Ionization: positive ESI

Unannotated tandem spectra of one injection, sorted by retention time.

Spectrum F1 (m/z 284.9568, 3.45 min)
206.9114: 62 / 210.9406: 60 / 220.1002: 71 / 222.1375: 81 / 224.1452: 81 / 225.1640: 64 / 240.0908: 67 / 240.9858: 60 / 241.0809: 100 / 241.1551: 79 / 250.9681: 67 / 255.0979: 64 / 266.8613: 60 / 267.2440: 64

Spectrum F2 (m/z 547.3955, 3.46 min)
226.9531: 14 / 274.9361: 5 / 278.8888: 6 / 305.1389: 100 / 305.1645: 16 / 306.1408: 10 / 306.1583: 11 / 323.1522: 25 / 402.8996: 6 / 414.8736: 5 / 426.8018: 5 / 471.7901: 9 / 485.8377: 5 / 489.8013: 18

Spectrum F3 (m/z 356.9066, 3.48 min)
207.0259: 34 / 208.0978: 31 / 210.9518: 22 / 220.0116: 21 / 220.9334: 100 / 228.8774: 18 / 262.9099: 18 / 288.9147: 48 / 288.9237: 37 / 291.6824: 22 / 327.9229: 18 / 339.3377: 20 / 341.1631: 19 / 355.2506: 30

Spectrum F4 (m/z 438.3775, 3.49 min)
203.0650: 6 / 226.9385: 6 / 226.9543: 9 / 232.9093: 27 / 234.9102: 10 / 239.1496: 100 / 239.1759: 11 / 240.1545: 14 / 256.0107: 6 / 308.9453: 6 / 322.8806: 8 / 393.9428: 6 / 405.3152: 7 / 409.8490: 7

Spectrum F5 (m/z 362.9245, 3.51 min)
197.1906: 24 / 218.8742: 45 / 226.9523: 100 / 226.9800: 24 / 227.9127: 19 / 250.0838: 23 / 266.8958: 30 / 305.9497: 40 / 315.9316: 19 / 332.9707: 19 / 334.0470: 23 / 343.3040: 19 / 346.9043: 20 / 361.2746: 19

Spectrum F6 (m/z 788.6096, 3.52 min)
216.9199: 6 / 220.9341: 5 / 226.9513: 44 / 288.9190: 12 / 326.9445: 5 / 420.9477: 6 / 457.8961: 5 / 601.5242: 5 / 765.1098: 5 / 785.5834: 5 / 786.6027: 49 / 786.6338: 18 / 786.6929: 8 / 788.6188: 100

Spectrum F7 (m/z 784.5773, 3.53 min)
200.9526: 17 / 226.9529: 91 / 226.9649: 12 / 226.9778: 10 / 288.9266: 20 / 294.9162: 11 / 350.8911: 11 / 456.8910: 9 / 741.7696: 10 / 743.8124: 10 / 782.5768: 100 / 782.6284: 12 / 782.6829: 10 / 784.5753: 49

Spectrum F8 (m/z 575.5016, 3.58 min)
216.9274: 24 / 226.9532: 100 / 232.9103: 20 / 267.9341: 16 / 288.9154: 27 / 300.8977: 28 / 318.7795: 18 / 332.9318: 15 / 354.9024: 16 / 372.8988: 25 / 404.9100: 16 / 471.8016: 15 / 509.8490: 14 / 575.4953: 22

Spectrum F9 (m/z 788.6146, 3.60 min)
216.9256: 8 / 226.9523: 56 / 226.9648: 13 / 227.0011: 13 / 405.9431: 9 / 412.8327: 8 / 467.9018: 10 / 502.3219: 9 / 534.7913: 10 / 602.8859: 9 / 786.5513: 8 / 786.5968: 64 / 786.6457: 11 / 788.6222: 100

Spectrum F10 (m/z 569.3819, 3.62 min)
198.9599: 12 / 200.9512: 26 / 226.9517: 100 / 226.9758: 15 / 270.9554: 15 / 288.9203: 17 / 320.9400: 12 / 362.9281: 33 / 364.9792: 17 / 371.2271: 30 / 371.2396: 22 / 430.9213: 18 / 436.8498: 12 / 493.1656: 14

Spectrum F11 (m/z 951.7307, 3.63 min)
216.9220: 9 / 226.9503: 100 / 226.9712: 30 / 232.8993: 13 / 242.9258: 22 / 281.9083: 13 / 362.9250: 9 / 424.9066: 10 / 498.8978: 9 / 522.8541: 9 / 570.8408: 11 / 671.4922: 9 / 825.5533: 9 / 951.7258: 94

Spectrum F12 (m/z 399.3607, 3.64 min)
194.9286: 38 / 204.9165: 35 / 262.9210: 100 / 266.9088: 22 / 281.0798: 22 / 300.2916: 26 / 303.9282: 34 / 329.2410: 30 / 330.2494: 52 / 334.9234: 23 / 381.3519: 28 / 390.8831: 25 / 397.3424: 32 / 399.3660: 77

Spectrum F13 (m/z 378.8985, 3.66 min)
195.1243: 77 / 195.1445: 32 / 207.8903: 30 / 208.8944: 42 / 218.8687: 41 / 226.8969: 46 / 246.1366: 30 / 252.8800: 53 / 262.8778: 49 / 278.9485: 29 / 308.8888: 32 / 322.9540: 38 / 323.1778: 34 / 337.9753: 100

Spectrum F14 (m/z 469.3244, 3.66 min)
208.9400: 15 / 217.1171: 14 / 226.8981: 16 / 226.9515: 51 / 247.9279: 14 / 262.9214: 44 / 283.1778: 100 / 288.9229: 33 / 348.8544: 15 / 356.8858: 15 / 358.1449: 14 / 401.0446: 14 / 446.8764: 22 / 469.3259: 97

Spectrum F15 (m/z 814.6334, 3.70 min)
198.9566: 3 / 226.9548: 16 / 228.9547: 4 / 242.9230: 5 / 362.9075: 3 / 369.2092: 2 / 498.8843: 2 / 526.8577: 2 / 552.4011: 4 / 678.5870: 5 / 678.6057: 8 / 679.6224: 3 / 710.6243: 3 / 814.6369: 100

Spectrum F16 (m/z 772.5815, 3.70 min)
226.9509: 11 / 226.9599: 9 / 263.2363: 14 / 288.9216: 5 / 306.2823: 7 / 337.2726: 8 / 631.5667: 100 / 631.6203: 8 / 632.5670: 46 / 633.5715: 6 / 659.6072: 37 / 659.6508: 5 / 660.5996: 10 / 772.5856: 43

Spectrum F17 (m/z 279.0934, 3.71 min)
200.0055: 4 / 201.0480: 17 / 201.0696: 2 / 203.0127: 2 / 203.0890: 2 / 205.0145: 4 / 214.0088: 2 / 219.0467: 8 / 219.0597: 9 / 219.1089: 2 / 220.0775: 2 / 221.0801: 2 / 245.2560: 2 / 279.0941: 100

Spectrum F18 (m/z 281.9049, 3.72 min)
201.0522: 14 / 202.0563: 13 / 203.0694: 13 / 213.0983: 15 / 214.9324: 14 / 219.0613: 14 / 220.9345: 15 / 225.8881: 18 / 226.9846: 14 / 231.1410: 15 / 250.1758: 37 / 265.2857: 15 / 279.2478: 16 / 280.0984: 100

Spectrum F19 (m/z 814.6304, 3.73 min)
198.9536: 2 / 212.9791: 1 / 226.9519: 6 / 281.1536: 1 / 288.9149: 1 / 430.9160: 1 / 534.3856: 1 / 535.9813: 1 / 552.3976: 1 / 600.8110: 1 / 678.6045: 3 / 679.6108: 3 / 811.5752: 1 / 814.6351: 100

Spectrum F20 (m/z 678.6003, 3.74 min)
200.9545: 5 / 226.9548: 3 / 236.9084: 2 / 262.9271: 3 / 288.9218: 3 / 331.9210: 3 / 338.9265: 2 / 351.0967: 3 / 424.9054: 2 / 439.1945: 3 / 495.2754: 5 / 663.4534: 5 / 664.4583: 4 / 678.6014: 100

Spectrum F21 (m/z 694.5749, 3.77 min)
226.9538: 41 / 242.9276: 15 / 272.9448: 10 / 281.9059: 10 / 284.9527: 16 / 288.9280: 14 / 360.8981: 9 / 413.8747: 10 / 424.8855: 14 / 437.1811: 10 / 491.0501: 9 / 514.8660: 9 / 694.5688: 100 / 694.5829: 92

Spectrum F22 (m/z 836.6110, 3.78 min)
226.9514: 59 / 242.9248: 14 / 274.9391: 8 / 288.9232: 12 / 502.3356: 9 / 631.5562: 19 / 631.5779: 43 / 632.5804: 11 / 653.5507: 49 / 654.5613: 26 / 654.5727: 22 / 777.5452: 38 / 778.5489: 12 / 836.6154: 100

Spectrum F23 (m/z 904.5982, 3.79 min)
226.9533: 100 / 226.9700: 25 / 256.9705: 14 / 430.9444: 14 / 582.8149: 15 / 633.5668: 14 / 653.5408: 50 / 653.5546: 48 / 654.5474: 29 / 777.5291: 55 / 778.5364: 18 / 836.6085: 66 / 837.6210: 34 / 904.6004: 89

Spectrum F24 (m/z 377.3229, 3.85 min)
195.1238: 61 / 197.8914: 18 / 211.2142: 18 / 216.9142: 20 / 226.9510: 23 / 236.8721: 31 / 296.2546: 23 / 308.8969: 18 / 315.0996: 19 / 318.9509: 19 / 329.9391: 22 / 335.9748: 19 / 337.9741: 25 / 377.3224: 100

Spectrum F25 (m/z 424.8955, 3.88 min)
203.0628: 15 / 210.9051: 14 / 218.9160: 13 / 220.9312: 63 / 220.9475: 37 / 226.9496: 17 / 239.1494: 100 / 240.1454: 11 / 288.9233: 51 / 290.9196: 18 / 290.9483: 12 / 298.9112: 11 / 326.2756: 12 / 331.9317: 25

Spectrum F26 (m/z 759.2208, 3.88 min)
226.9518: 43 / 239.0999: 34 / 281.0513: 18 / 299.0612: 100 / 299.0833: 17 / 301.0625: 16 / 355.0651: 23 / 359.0302: 69 / 360.0291: 19 / 361.0347: 17 / 429.0932: 16 / 503.1082: 31 / 504.1121: 22 / 759.2260: 65

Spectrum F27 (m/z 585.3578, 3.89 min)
226.9519: 100 / 242.9241: 16 / 288.9231: 15 / 324.9157: 15 / 331.9213: 16 / 336.9157: 17 / 342.9298: 17 / 371.2302: 28 / 380.8900: 18 / 381.8961: 16 / 404.9113: 19 / 449.7791: 14 / 462.8275: 18 / 564.7601: 15

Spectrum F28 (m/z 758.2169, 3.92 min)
225.0448: 31 / 226.9525: 26 / 239.0983: 46 / 281.0492: 21 / 285.0106: 23 / 299.0631: 100 / 300.0624: 31 / 301.0638: 17 / 341.0189: 18 / 355.0728: 31 / 359.0273: 68 / 360.0307: 18 / 503.1113: 45 / 758.2231: 100

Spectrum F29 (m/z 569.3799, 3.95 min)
198.9570: 17 / 200.9611: 11 / 226.9512: 85 / 256.9630: 15 / 270.9539: 24 / 288.9214: 22 / 308.9454: 17 / 371.2318: 41 / 378.9262: 12 / 394.8924: 12 / 430.9046: 15 / 436.8607: 19 / 455.8415: 12 / 569.3792: 100

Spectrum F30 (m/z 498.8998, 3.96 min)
220.9322: 7 / 226.9527: 100 / 294.9308: 8 / 302.9141: 10 / 314.9567: 7 / 358.8852: 11 / 362.8738: 8 / 363.9260: 7 / 374.7858: 7 / 384.8549: 7 / 402.9033: 9 / 426.7938: 8 / 430.8466: 9 / 497.3850: 9

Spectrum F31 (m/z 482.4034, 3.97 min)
198.9588: 16 / 215.1524: 13 / 226.9522: 18 / 232.9038: 13 / 239.1511: 13 / 278.9625: 25 / 282.0508: 14 / 283.1772: 100 / 284.1813: 36 / 296.9058: 16 / 312.9940: 17 / 355.9263: 17 / 384.9373: 14 / 482.4004: 23

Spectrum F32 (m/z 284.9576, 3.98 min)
196.9235: 50 / 214.9235: 48 / 216.0380: 43 / 216.9322: 54 / 217.0450: 44 / 225.1433: 50 / 228.1184: 37 / 239.1489: 100 / 243.2129: 46 / 250.9706: 57 / 253.1141: 46 / 257.2394: 54 / 270.8749: 44 / 283.0698: 54

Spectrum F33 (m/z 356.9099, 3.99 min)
194.9350: 14 / 200.8981: 13 / 206.1876: 17 / 208.9046: 16 / 219.0817: 13 / 220.9315: 100 / 220.9641: 18 / 275.9016: 13 / 281.9685: 15 / 282.2226: 14 / 288.9203: 66 / 301.1358: 20 / 338.3415: 17 / 341.1773: 13

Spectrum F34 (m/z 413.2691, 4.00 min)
226.9500: 31 / 274.8927: 17 / 274.9591: 11 / 278.9098: 19 / 286.9295: 15 / 289.0193: 11 / 301.1418: 12 / 312.9674: 12 / 341.8910: 12 / 353.9018: 12 / 367.9291: 13 / 387.9881: 19 / 411.1994: 13 / 413.2653: 100

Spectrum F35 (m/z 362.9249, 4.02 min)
220.9459: 17 / 225.0629: 28 / 226.9430: 36 / 226.9538: 100 / 262.2129: 17 / 268.9886: 19 / 286.9488: 17 / 294.9044: 16 / 294.9255: 16 / 294.9669: 17 / 295.9560: 33 / 296.8794: 17 / 302.1536: 27 / 338.9246: 22

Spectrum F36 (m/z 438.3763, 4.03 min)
210.2076: 9 / 220.9332: 10 / 226.9520: 19 / 232.9076: 25 / 239.1484: 100 / 240.1507: 8 / 246.9418: 14 / 300.9008: 14 / 300.9871: 8 / 301.2126: 10 / 304.9017: 9 / 322.8853: 12 / 330.2501: 8 / 410.9469: 8

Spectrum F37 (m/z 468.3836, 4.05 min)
194.9319: 14 / 195.1253: 14 / 201.0913: 10 / 216.9214: 21 / 226.9504: 42 / 256.7191: 10 / 262.9198: 15 / 273.9265: 10 / 278.8886: 11 / 283.1755: 100 / 284.1906: 12 / 288.9251: 14 / 330.9027: 14 / 451.3474: 14

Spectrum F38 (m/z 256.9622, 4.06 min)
197.0030: 84 / 198.0551: 81 / 198.9760: 71 / 199.2547: 45 / 201.1205: 90 / 209.0130: 87 / 214.0648: 81 / 218.9729: 84 / 219.1610: 52 / 225.0836: 61 / 234.9572: 68 / 240.0220: 100 / 240.1288: 77 / 254.9684: 74

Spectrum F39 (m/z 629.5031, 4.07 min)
200.9524: 11 / 220.9377: 13 / 226.9522: 78 / 236.9759: 11 / 242.9261: 18 / 283.2671: 11 / 288.9250: 14 / 288.9494: 12 / 370.8952: 11 / 382.9080: 13 / 424.8979: 32 / 550.8625: 11 / 569.3847: 14 / 629.5090: 100

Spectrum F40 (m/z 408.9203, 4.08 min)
195.1224: 100 / 195.1483: 14 / 196.1190: 22 / 204.9637: 26 / 206.8388: 11 / 216.9209: 13 / 220.9368: 12 / 225.0537: 10 / 226.9449: 14 / 272.9442: 30 / 272.9698: 17 / 274.9109: 12 / 282.9155: 14 / 313.1589: 12

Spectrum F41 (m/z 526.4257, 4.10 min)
198.9568: 19 / 198.9717: 26 / 216.9231: 17 / 226.9508: 61 / 262.9156: 24 / 310.8536: 21 / 327.2021: 100 / 329.1993: 16 / 334.9290: 19 / 363.8236: 16 / 372.9477: 16 / 485.8002: 19 / 488.8907: 19 / 523.6093: 19

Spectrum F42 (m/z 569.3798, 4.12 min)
225.0564: 15 / 226.9507: 100 / 226.9742: 20 / 227.9615: 14 / 270.9584: 15 / 300.8910: 15 / 350.9089: 13 / 362.9221: 36 / 371.2265: 45 / 379.8017: 18 / 388.9237: 14 / 410.9034: 15 / 430.9130: 13 / 569.3787: 91

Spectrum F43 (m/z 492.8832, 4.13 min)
220.9359: 31 / 226.9546: 20 / 231.1340: 13 / 242.9279: 17 / 255.2569: 14 / 283.1785: 18 / 288.9220: 100 / 329.0799: 13 / 331.9157: 18 / 368.9292: 13 / 378.8837: 21 / 423.8676: 30 / 425.1366: 17 / 455.3857: 21

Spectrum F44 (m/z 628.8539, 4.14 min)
198.9911: 28 / 200.9504: 38 / 214.9302: 40 / 220.9355: 75 / 226.9538: 100 / 242.9263: 40 / 283.2651: 57 / 288.9196: 67 / 342.9241: 29 / 378.8981: 52 / 424.8929: 50 / 434.8668: 27 / 502.0740: 30 / 611.4700: 30

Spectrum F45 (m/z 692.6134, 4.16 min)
226.9512: 51 / 242.9296: 12 / 282.9354: 10 / 288.9248: 11 / 352.9432: 7 / 362.9268: 11 / 430.9133: 12 / 452.8655: 12 / 556.9025: 8 / 558.8402: 8 / 562.8824: 7 / 612.8911: 7 / 622.8112: 7 / 692.6157: 100

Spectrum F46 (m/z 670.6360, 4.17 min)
198.9541: 39 / 212.9810: 23 / 226.9500: 100 / 282.2814: 47 / 282.2966: 23 / 288.9275: 28 / 292.2998: 25 / 427.9306: 24 / 445.9034: 25 / 466.8683: 26 / 466.8891: 31 / 489.8748: 31 / 652.6648: 23 / 670.6317: 82

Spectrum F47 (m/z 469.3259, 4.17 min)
200.9536: 22 / 200.9684: 16 / 226.9454: 18 / 226.9592: 25 / 239.1406: 12 / 262.9211: 20 / 283.1727: 100 / 283.1878: 21 / 284.1783: 14 / 304.9528: 31 / 330.9068: 13 / 355.8999: 21 / 367.8363: 13 / 424.7795: 16

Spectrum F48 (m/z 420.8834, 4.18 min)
216.9242: 100 / 216.9908: 18 / 217.0044: 21 / 224.8953: 21 / 226.9501: 68 / 243.9536: 20 / 254.9782: 18 / 258.9289: 21 / 268.9444: 21 / 305.9605: 20 / 324.9644: 27 / 375.2957: 20 / 415.1126: 21 / 419.2242: 23

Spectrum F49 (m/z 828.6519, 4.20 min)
198.9544: 3 / 200.9492: 3 / 226.9508: 23 / 226.9670: 6 / 226.9867: 3 / 242.9173: 4 / 288.9237: 6 / 362.9356: 6 / 403.9081: 3 / 602.8592: 3 / 692.6083: 3 / 692.6160: 4 / 714.8718: 3 / 828.6498: 100

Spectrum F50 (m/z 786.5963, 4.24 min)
200.9523: 9 / 226.9516: 100 / 226.9820: 9 / 272.9412: 8 / 288.9172: 12 / 295.9293: 10 / 306.8902: 9 / 430.9046: 8 / 492.8551: 11 / 631.8617: 10 / 645.5775: 42 / 646.5803: 17 / 646.6008: 19 / 784.5751: 15

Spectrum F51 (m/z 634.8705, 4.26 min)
216.9183: 12 / 226.9518: 100 / 226.9730: 13 / 242.9202: 14 / 252.9719: 12 / 288.9234: 13 / 294.8765: 12 / 362.9281: 32 / 363.9231: 11 / 377.9087: 11 / 430.9136: 29 / 437.0052: 12 / 452.9121: 14 / 498.9143: 18

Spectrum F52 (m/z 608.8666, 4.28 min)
200.9537: 53 / 226.9530: 100 / 246.9475: 23 / 309.2794: 27 / 336.9289: 66 / 362.9247: 18 / 385.9604: 17 / 388.9224: 19 / 400.8737: 18 / 404.8468: 36 / 404.9231: 28 / 466.9288: 17 / 470.9173: 17 / 472.8987: 17

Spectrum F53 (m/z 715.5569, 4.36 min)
194.9361: 9 / 198.9580: 15 / 226.9429: 10 / 226.9546: 39 / 242.9324: 17 / 278.9110: 9 / 288.9204: 21 / 303.2357: 100 / 303.2621: 11 / 304.2348: 32 / 377.3131: 15 / 411.3282: 9 / 435.3270: 26 / 715.5617: 90

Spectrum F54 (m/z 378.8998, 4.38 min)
195.1217: 100 / 196.9248: 39 / 197.8936: 51 / 204.0810: 29 / 208.8860: 80 / 218.8701: 57 / 232.0720: 44 / 242.9299: 30 / 253.1925: 35 / 254.8879: 57 / 295.9290: 85 / 296.9282: 49 / 337.9732: 64 / 377.3212: 63

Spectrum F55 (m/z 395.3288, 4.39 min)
195.1197: 100 / 212.0895: 11 / 220.9391: 15 / 231.1732: 12 / 251.1806: 39 / 257.8929: 11 / 262.9247: 20 / 308.2488: 10 / 311.2360: 18 / 325.2579: 21 / 329.2382: 29 / 341.1858: 10 / 378.3193: 12 / 395.3317: 11

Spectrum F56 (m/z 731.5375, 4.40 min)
198.9595: 11 / 226.9526: 68 / 242.9194: 14 / 270.9862: 9 / 288.9259: 15 / 319.1998: 8 / 362.9143: 10 / 364.9436: 11 / 392.8720: 9 / 436.8660: 9 / 453.3422: 9 / 651.8672: 9 / 729.5460: 33 / 731.5374: 100

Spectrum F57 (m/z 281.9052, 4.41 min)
202.0504: 24 / 203.0737: 14 / 203.1152: 14 / 206.0184: 12 / 213.0056: 17 / 223.2020: 14 / 239.0933: 15 / 249.2179: 12 / 250.1467: 12 / 250.1790: 63 / 266.2931: 16 / 279.0944: 28 / 280.0967: 100 / 280.1282: 14

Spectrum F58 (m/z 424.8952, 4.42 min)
195.1214: 18 / 218.9226: 11 / 220.9357: 47 / 239.1486: 87 / 239.1664: 30 / 243.9456: 11 / 245.1131: 20 / 245.1191: 34 / 245.1231: 19 / 288.9204: 100 / 331.9157: 27 / 357.1491: 16 / 366.9320: 12 / 391.3670: 13

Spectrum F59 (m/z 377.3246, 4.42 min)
208.8836: 73 / 222.1033: 42 / 226.8939: 100 / 228.1323: 44 / 235.9037: 44 / 241.9374: 44 / 244.9684: 44 / 251.8663: 50 / 252.1943: 47 / 254.8951: 92 / 263.8540: 48 / 319.1177: 44 / 322.9494: 55 / 334.9374: 44

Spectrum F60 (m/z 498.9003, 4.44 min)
200.9475: 5 / 203.0498: 5 / 224.9296: 5 / 226.9507: 100 / 226.9716: 8 / 283.1661: 8 / 283.1803: 6 / 294.8721: 5 / 294.9400: 13 / 361.0216: 7 / 362.8607: 7 / 362.9258: 15 / 372.9130: 7 / 497.3824: 7

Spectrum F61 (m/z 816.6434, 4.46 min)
200.9570: 17 / 216.9238: 26 / 226.9539: 79 / 227.9548: 16 / 242.9229: 20 / 267.9167: 19 / 284.9571: 18 / 340.9326: 24 / 430.9133: 18 / 662.7626: 17 / 814.5958: 18 / 814.6403: 59 / 814.6638: 20 / 816.6545: 100

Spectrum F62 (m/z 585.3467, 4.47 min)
198.9553: 49 / 198.9706: 25 / 200.9471: 25 / 226.9533: 100 / 226.9662: 43 / 242.9218: 27 / 242.9361: 26 / 246.9452: 36 / 256.9622: 56 / 286.9330: 35 / 306.9012: 23 / 371.2283: 45 / 371.2341: 28 / 457.1956: 27

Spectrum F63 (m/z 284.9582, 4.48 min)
209.0750: 50 / 216.9209: 81 / 221.1849: 61 / 222.9002: 58 / 238.1521: 100 / 241.1000: 64 / 250.1879: 61 / 251.1841: 53 / 251.2132: 58 / 252.1506: 72 / 253.8697: 56 / 269.2146: 81 / 269.2523: 72 / 283.2295: 58

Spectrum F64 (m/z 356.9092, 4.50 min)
195.0547: 8 / 220.9346: 100 / 220.9686: 13 / 225.0582: 16 / 232.9072: 10 / 242.9552: 8 / 254.2487: 11 / 274.0435: 8 / 274.2235: 8 / 288.9233: 42 / 301.1438: 8 / 339.3489: 15 / 340.3493: 8 / 342.8929: 8

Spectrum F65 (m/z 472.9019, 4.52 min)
200.9503: 100 / 226.9503: 92 / 265.1261: 9 / 285.2192: 10 / 288.9202: 14 / 314.8171: 10 / 336.9290: 13 / 350.2281: 9 / 413.2693: 16 / 418.3157: 9 / 427.3023: 9 / 430.8463: 13 / 441.9890: 9 / 470.3388: 14

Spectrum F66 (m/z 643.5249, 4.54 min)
200.9522: 6 / 226.9523: 32 / 226.9708: 7 / 226.9941: 8 / 242.9265: 7 / 294.9386: 8 / 296.8733: 6 / 300.9506: 9 / 301.2212: 7 / 362.9236: 7 / 440.8716: 7 / 454.8177: 7 / 641.4262: 9 / 643.5298: 100

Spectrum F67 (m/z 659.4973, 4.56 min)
195.1638: 12 / 220.9390: 29 / 226.9546: 81 / 242.9241: 13 / 243.9455: 13 / 296.9163: 12 / 455.8624: 12 / 459.2856: 13 / 525.1625: 14 / 547.8322: 13 / 580.1232: 11 / 594.8304: 16 / 649.7077: 12 / 659.5038: 100

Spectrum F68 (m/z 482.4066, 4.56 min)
200.9532: 10 / 210.9184: 10 / 226.9471: 24 / 260.9225: 15 / 262.9212: 14 / 278.8974: 13 / 283.1762: 100 / 283.2372: 14 / 287.9481: 10 / 288.9187: 11 / 331.9326: 10 / 346.9054: 13 / 402.8628: 10 / 413.3846: 14

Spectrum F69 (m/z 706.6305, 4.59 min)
226.9534: 21 / 242.9265: 3 / 281.9068: 3 / 288.9231: 3 / 398.8428: 3 / 424.9024: 3 / 429.8914: 3 / 492.9052: 3 / 498.9673: 2 / 502.8987: 3 / 504.8506: 2 / 563.4258: 2 / 572.8445: 4 / 706.6320: 100

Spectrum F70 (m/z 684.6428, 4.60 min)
226.9532: 61 / 227.9547: 25 / 242.9244: 30 / 278.8969: 27 / 288.9276: 25 / 292.3004: 43 / 293.2776: 38 / 293.3050: 21 / 310.3144: 100 / 310.3515: 23 / 311.2987: 24 / 328.3194: 59 / 666.6365: 58 / 667.6562: 17

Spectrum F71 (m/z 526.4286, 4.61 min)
198.9518: 19 / 198.9593: 20 / 218.9201: 19 / 226.9499: 100 / 256.9612: 33 / 275.8839: 43 / 319.7934: 21 / 322.8176: 23 / 327.2052: 60 / 327.2402: 21 / 334.9303: 24 / 352.9005: 19 / 479.8314: 19 / 523.6131: 22

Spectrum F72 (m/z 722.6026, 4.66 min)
198.9597: 6 / 226.9548: 32 / 284.9525: 5 / 294.9229: 8 / 294.9376: 8 / 392.9176: 5 / 408.9130: 7 / 409.3134: 14 / 416.8157: 8 / 419.1396: 5 / 476.8748: 6 / 490.8355: 5 / 596.9163: 5 / 722.6068: 100

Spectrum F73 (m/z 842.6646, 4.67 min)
226.9513: 12 / 288.9209: 2 / 385.3066: 2 / 430.9078: 2 / 430.9232: 1 / 439.2277: 2 / 564.3447: 2 / 580.4413: 2 / 581.4363: 2 / 706.6268: 4 / 706.6545: 4 / 707.6356: 2 / 707.6515: 2 / 842.6665: 100

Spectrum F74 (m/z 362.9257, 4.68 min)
209.1613: 17 / 218.0429: 14 / 220.9299: 13 / 225.0526: 25 / 226.0492: 14 / 226.9497: 100 / 226.9662: 39 / 236.8857: 23 / 258.9035: 24 / 292.9545: 13 / 296.9928: 14 / 309.9524: 17 / 317.1355: 13 / 331.1659: 16

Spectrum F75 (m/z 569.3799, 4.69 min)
216.9220: 13 / 220.9303: 9 / 226.9498: 76 / 288.9218: 11 / 334.8085: 11 / 362.9251: 14 / 371.2246: 28 / 372.2292: 12 / 421.8041: 9 / 430.9170: 11 / 471.7925: 13 / 471.8244: 9 / 498.8365: 16 / 569.3758: 100

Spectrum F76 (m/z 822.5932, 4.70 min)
226.9519: 84 / 226.9670: 44 / 242.9301: 15 / 294.9513: 15 / 362.9267: 16 / 430.9158: 28 / 430.9379: 13 / 439.2258: 16 / 659.6008: 39 / 660.6003: 14 / 681.5952: 25 / 682.5840: 26 / 706.6436: 21 / 822.5971: 100

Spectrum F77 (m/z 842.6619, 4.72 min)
226.9538: 5 / 226.9816: 1 / 308.9242: 1 / 502.3373: 1 / 562.4242: 1 / 580.4327: 2 / 580.4503: 1 / 581.4419: 1 / 659.6115: 1 / 706.6178: 2 / 706.6356: 2 / 706.6750: 1 / 707.6395: 2 / 842.6680: 100

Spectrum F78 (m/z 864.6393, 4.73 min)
198.9501: 23 / 226.9511: 76 / 362.9225: 30 / 465.2338: 17 / 659.5837: 34 / 659.6078: 83 / 660.6127: 21 / 681.5697: 81 / 681.5867: 100 / 681.6319: 13 / 682.5878: 29 / 707.6317: 15 / 805.5613: 63 / 806.5784: 48

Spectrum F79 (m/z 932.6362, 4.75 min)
226.9519: 100 / 242.9286: 23 / 288.9270: 13 / 294.9387: 17 / 659.5939: 23 / 681.5793: 61 / 706.6408: 17 / 805.5781: 68 / 806.5925: 18 / 806.6003: 22 / 864.6482: 93 / 864.6984: 21 / 865.6578: 55 / 932.6332: 85

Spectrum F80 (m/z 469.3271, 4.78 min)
216.9220: 24 / 221.1381: 36 / 245.1122: 28 / 245.1231: 26 / 276.8797: 28 / 283.1789: 87 / 283.1962: 31 / 294.9193: 75 / 305.9187: 58 / 306.9145: 23 / 334.9088: 29 / 352.9229: 32 / 413.2727: 27 / 469.3262: 100

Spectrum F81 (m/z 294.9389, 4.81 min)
225.0500: 20 / 226.9502: 100 / 226.9688: 48 / 228.9817: 17 / 235.1379: 16 / 236.1225: 18 / 237.1846: 19 / 245.1409: 16 / 246.0766: 18 / 255.8835: 19 / 275.2029: 15 / 282.1819: 22 / 293.1642: 15 / 293.2218: 17

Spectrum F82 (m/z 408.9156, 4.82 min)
195.1254: 100 / 224.9573: 10 / 225.0524: 16 / 239.1525: 12 / 259.1703: 10 / 272.9453: 64 / 274.9391: 14 / 276.8917: 13 / 279.1608: 12 / 294.9203: 11 / 306.9252: 12 / 310.8128: 12 / 323.1393: 10 / 379.0344: 14

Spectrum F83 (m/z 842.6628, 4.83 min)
198.9550: 1 / 220.9399: 1 / 226.9536: 4 / 288.9239: 1 / 337.2770: 1 / 347.9044: 1 / 430.9138: 1 / 502.3356: 1 / 580.4379: 3 / 581.4280: 1 / 621.8282: 1 / 659.5936: 1 / 660.6010: 1 / 842.6678: 100

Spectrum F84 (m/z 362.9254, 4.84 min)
198.9091: 14 / 209.0263: 15 / 216.8714: 18 / 218.8529: 22 / 226.9532: 100 / 231.1480: 16 / 235.0088: 15 / 273.1421: 15 / 281.9300: 15 / 286.8607: 16 / 289.0245: 15 / 293.9589: 16 / 302.8837: 15 / 305.2487: 18

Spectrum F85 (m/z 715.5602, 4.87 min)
198.9545: 29 / 226.9508: 100 / 295.9489: 19 / 295.9537: 27 / 306.8488: 14 / 308.9019: 15 / 362.9333: 16 / 378.3246: 26 / 404.9133: 15 / 424.9040: 15 / 430.9055: 17 / 443.2211: 17 / 443.8636: 15 / 692.8399: 18

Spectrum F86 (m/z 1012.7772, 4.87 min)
226.9517: 28 / 227.9428: 3 / 227.9531: 2 / 242.9179: 3 / 242.9313: 3 / 288.9438: 2 / 304.8965: 3 / 362.9293: 5 / 479.2453: 3 / 575.5026: 4 / 575.5414: 2 / 692.8614: 2 / 988.8230: 3 / 1012.7819: 100

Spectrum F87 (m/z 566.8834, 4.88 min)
226.9377: 14 / 226.9520: 100 / 226.9777: 24 / 256.9648: 12 / 272.9489: 12 / 282.2788: 15 / 284.9566: 16 / 288.9244: 12 / 294.9441: 30 / 362.9267: 52 / 362.9441: 34 / 363.9333: 18 / 430.9065: 31 / 565.3599: 16

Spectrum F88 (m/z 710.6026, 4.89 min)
195.1211: 6 / 198.9523: 6 / 204.9563: 6 / 226.9510: 38 / 232.9099: 6 / 246.9424: 8 / 312.9725: 6 / 354.9954: 6 / 362.9235: 7 / 377.3187: 100 / 378.3264: 37 / 379.3326: 6 / 395.3323: 13 / 402.9147: 6

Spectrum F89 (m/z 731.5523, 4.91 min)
200.9458: 7 / 226.9492: 41 / 256.9571: 7 / 267.9327: 6 / 288.9224: 9 / 290.9196: 6 / 389.1103: 6 / 434.3115: 7 / 697.8192: 6 / 713.5516: 29 / 713.6061: 8 / 714.5528: 26 / 729.5170: 7 / 731.5610: 100

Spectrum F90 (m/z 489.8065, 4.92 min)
198.9590: 39 / 216.9231: 62 / 218.9258: 52 / 226.9497: 100 / 226.9985: 32 / 227.9566: 37 / 284.9789: 43 / 288.9204: 43 / 294.8808: 33 / 422.8694: 47 / 430.8588: 42 / 456.8938: 67 / 459.8908: 39 / 471.7955: 58

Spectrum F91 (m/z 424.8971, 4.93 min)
203.1261: 14 / 220.9335: 57 / 221.9469: 25 / 239.1525: 100 / 239.1667: 22 / 245.1196: 73 / 245.1357: 34 / 246.1198: 19 / 288.9203: 63 / 288.9344: 19 / 331.9251: 22 / 331.9489: 16 / 354.9451: 18 / 423.3876: 20
